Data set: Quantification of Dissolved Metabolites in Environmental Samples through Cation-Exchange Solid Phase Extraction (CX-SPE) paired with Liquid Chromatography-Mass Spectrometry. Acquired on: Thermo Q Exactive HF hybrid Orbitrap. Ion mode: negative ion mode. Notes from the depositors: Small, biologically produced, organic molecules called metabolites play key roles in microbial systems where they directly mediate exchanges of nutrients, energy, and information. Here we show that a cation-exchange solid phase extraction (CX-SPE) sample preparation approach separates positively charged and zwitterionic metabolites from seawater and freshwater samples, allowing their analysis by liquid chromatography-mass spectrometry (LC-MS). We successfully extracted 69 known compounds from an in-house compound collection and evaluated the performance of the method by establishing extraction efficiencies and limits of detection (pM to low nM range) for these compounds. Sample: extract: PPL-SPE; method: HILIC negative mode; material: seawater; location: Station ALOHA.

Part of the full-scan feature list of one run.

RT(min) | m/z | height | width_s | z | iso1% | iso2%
19.39 | 93.020 | 4.6e4 | 16 | - | - | -
19.41 | 61.001 | 2.0e5 | 9 | - | - | -
19.41 | 251.106 | 3.9e4 | 32 | - | - | -
19.41 | 221.068 | 3.8e4 | 88 | - | - | -
19.47 | 212.132 | 5.8e4 | 123 | - | - | -
19.55 | 134.072 | 1.7e5 | 138 | - | - | -
19.62 | 80.916 | 1.5e5 | 403 | - | - | -
19.62 | 147.019 | 7.9e4 | 235 | - | - | -
19.62 | 61.998 | 7.2e4 | 43 | - | - | -
19.62 | 61.010 | 5.1e4 | 27 | - | - | -
19.64 | 78.958 | 4.4e4 | 169 | - | - | -
19.64 | 61.004 | 4.2e4 | 14 | - | - | -
19.65 | 212.018 | 5.6e4 | 45 | - | - | -
19.65 | 61.009 | 4.9e4 | 19 | - | - | -
19.65 | 159.011 | 4.4e4 | 10 | - | - | -
19.67 | 152.035 | 3.8e4 | 34 | - | - | -
19.70 | 156.943 | 6.4e4 | 66 | - | - | -
19.70 | 194.940 | 4.0e4 | 91 | - | - | -
19.72 | 148.113 | 4.3e4 | 95 | - | - | -
19.74 | 146.046 | 4.4e4 | 5 | - | - | -
19.74 | 253.085 | 4.4e4 | 35 | - | - | -
19.74 | 211.912 | 4.3e4 | 33 | - | - | -
19.74 | 126.066 | 3.9e4 | 56 | - | - | -
19.75 | 187.098 | 3.8e4 | 129 | - | - | -
19.77 | 227.313 | 3.9e4 | 55 | - | - | -
19.80 | 128.046 | 4.0e4 | 44 | - | - | -
19.82 | 211.277 | 4.5e4 | 50 | - | - | -
19.82 | 212.877 | 4.2e4 | 99 | - | - | -
19.83 | 61.017 | 2.0e5 | 19 | - | - | -
19.83 | 61.027 | 6.8e4 | 24 | - | - | -
19.85 | 187.073 | 4.2e4 | 10 | - | - | -
19.87 | 137.940 | 1.4e5 | 199 | - | - | -
19.88 | 69.016 | 3.9e4 | 10 | - | - | -
19.90 | 248.079 | 3.7e4 | 10 | - | - | -
20.00 | 122.054 | 6.3e4 | 13 | - | - | -
20.03 | 114.935 | 8.6e4 | 18 | - | - | -
20.07 | 244.906 | 7.0e4 | 87 | - | - | -
20.07 | 93.020 | 3.8e4 | 11 | - | - | -
20.10 | 172.970 | 1.0e5 | 267 | - | - | -
20.11 | 125.899 | 5.3e4 | 58 | - | - | -
20.11 | 416.843 | 4.0e4 | 69 | - | - | -
20.11 | 272.019 | 3.9e4 | 37 | - | - | -
20.13 | 120.032 | 3.9e4 | 48 | - | - | -
20.15 | 161.083 | 1.5e5 | 138 | - | - | -
20.15 | 310.878 | 7.1e4 | 134 | - | - | -
20.15 | 194.057 | 5.6e4 | 41 | - | - | -
20.15 | 149.071 | 3.9e4 | 32 | - | - | -
20.18 | 187.081 | 3.9e4 | 10 | - | - | -
20.20 | 370.864 | 6.7e4 | 13 | - | - | -
20.20 | 223.074 | 4.8e4 | 83 | - | - | -
20.21 | 110.043 | 1.5e5 | 67 | - | - | -
20.21 | 141.000 | 9.5e4 | 87 | - | - | -
20.21 | 207.089 | 9.5e4 | 92 | - | - | -
20.21 | 157.011 | 7.4e4 | 51 | - | - | -
20.21 | 61.027 | 5.9e4 | 48 | - | - | -
20.21 | 250.948 | 5.6e4 | 45 | - | - | -
20.21 | 146.047 | 5.1e4 | 12 | - | - | -
20.21 | 163.070 | 4.6e4 | 79 | - | - | -
20.21 | 134.055 | 4.6e4 | 102 | - | - | -
20.21 | 93.028 | 4.5e4 | 84 | - | - | -
20.21 | 202.062 | 4.4e4 | 12 | - | - | -
20.21 | 93.018 | 4.0e4 | 27 | - | - | -
20.21 | 303.903 | 3.8e4 | 20 | - | - | -
20.30 | 131.061 | 4.8e4 | 27 | - | - | -
20.30 | 211.063 | 4.2e4 | 52 | - | - | -
20.31 | 85.003 | 4.1e4 | 35 | - | - | -
20.33 | 231.089 | 4.7e4 | 15 | - | - | -
20.35 | 282.112 | 4.7e4 | 75 | - | - | -
20.35 | 252.101 | 4.2e4 | 28 | - | - | -
20.36 | 101.060 | 1.1e5 | 103 | - | - | -
20.40 | 114.935 | 8.7e4 | 44 | - | - | -
20.40 | 212.019 | 5.1e4 | 15 | - | - | -
20.41 | 203.094 | 1.1e5 | 85 | - | - | -
20.41 | 204.913 | 6.7e4 | 136 | - | - | -
20.41 | 312.902 | 5.8e4 | 138 | - | - | -
20.41 | 328.926 | 3.9e4 | 68 | - | - | -
20.41 | 113.023 | 3.8e4 | 98 | - | - | -
20.43 | 194.940 | 4.2e4 | 56 | - | - | -
20.43 | 248.080 | 3.9e4 | 13 | - | - | -
20.44 | 159.011 | 3.9e4 | 14 | - | - | -
20.48 | 61.998 | 7.8e4 | 37 | - | - | -
20.53 | 88.039 | 4.3e4 | 14 | - | - | -
20.53 | 61.009 | 4.0e4 | 15 | - | - | -
20.54 | 201.078 | 1.8e5 | 138 | - | - | -
20.54 | 174.067 | 1.6e5 | 127 | - | - | -
20.54 | 117.045 | 8.2e4 | 68 | - | - | -
20.54 | 218.068 | 6.6e4 | 76 | - | - | -
20.54 | 181.073 | 5.9e4 | 48 | - | - | -
20.54 | 93.019 | 4.9e4 | 18 | - | - | -
20.56 | 144.975 | 1.1e5 | 236 | - | - | -
20.56 | 118.008 | 8.4e4 | 199 | - | - | -
20.59 | 196.063 | 1.1e5 | 99 | - | - | -
20.59 | 144.020 | 6.6e4 | 20 | - | - | -
20.59 | 222.078 | 4.7e4 | 24 | - | - | -
20.59 | 227.069 | 3.8e4 | 15 | - | - | -
20.61 | 192.089 | 4.3e4 | 75 | - | - | -
20.63 | 173.083 | 2.0e5 | 138 | - | - | -
20.63 | 98.035 | 1.6e5 | 110 | - | - | -
20.63 | 94.004 | 1.4e5 | 20 | - | - | -
20.63 | 115.050 | 8.1e4 | 60 | - | - | -
